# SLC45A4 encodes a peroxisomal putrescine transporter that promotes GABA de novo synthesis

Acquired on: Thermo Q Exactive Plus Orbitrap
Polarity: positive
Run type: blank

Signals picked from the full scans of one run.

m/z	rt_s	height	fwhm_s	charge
256.154	1077	8.5e4	258	-
268.914	1077	5.8e4	153	-
226.904	1078	7.7e4	172	-
237.196	1079	6.0e4	43	-
250.949	1082	2.5e5	80	-
292.959	1082	6.4e4	60	-
156.138	1083	1.1e5	150	-
296.917	1084	1.5e5	99	-
122.096	1085	7.0e4	50	-
316.920	1086	1.2e5	74	-
304.299	1090	6.6e4	13	-
318.899	1091	1.5e5	106	-
758.220	1091	5.8e4	19	-
274.910	1094	1.8e5	191	-
380.900	1101	7.5e4	88	-
202.180	1108	1.4e5	155	-
340.881	1109	6.5e4	177	-
115.123	1113	6.3e5	52	-
111.092	1117	7.5e5	50	1
113.107	1117	3.0e5	59	-
157.133	1121	1.0e5	45	-
139.123	1122	1.5e5	50	-
416.373	1124	7.9e4	108	-
407.282	1125	2.0e5	79	-
431.383	1125	1.2e5	77	-
406.279	1127	9.4e5	83	-
158.190	1128	5.4e4	45	-
322.185	1132	2.0e5	104	-
388.211	1132	2.2e5	106	-
389.214	1134	5.4e4	107	-
336.310	1137	5.8e4	132	-
238.201	1138	2.0e5	112	-
296.242	1140	5.7e4	142	-
196.154	1143	1.7e5	138	-
193.002	1149	5.4e4	147	-
230.916	1152	5.7e4	147	-
217.107	1154	1.9e5	341	-
208.934	1159	5.3e4	124	-
288.289	1160	1.4e5	193	-
130.159	1164	7.2e5	89	-
131.162	1166	6.5e4	55	-
124.076	1169	5.8e4	210	-
144.174	1169	1.0e5	110	-
219.174	1180	1.0e5	159	-
240.180	1182	1.3e5	204	-
224.881	1202	6.4e4	201	-
247.884	1215	6.8e4	159	-
116.107	1231	1.4e5	214	-
102.128	1231	5.2e5	80	-
133.076	1262	6.7e4	43	-
88.112	1272	6.5e5	48	-
128.143	1290	6.3e4	24	-
73.077	1293	9.5e4	25	-
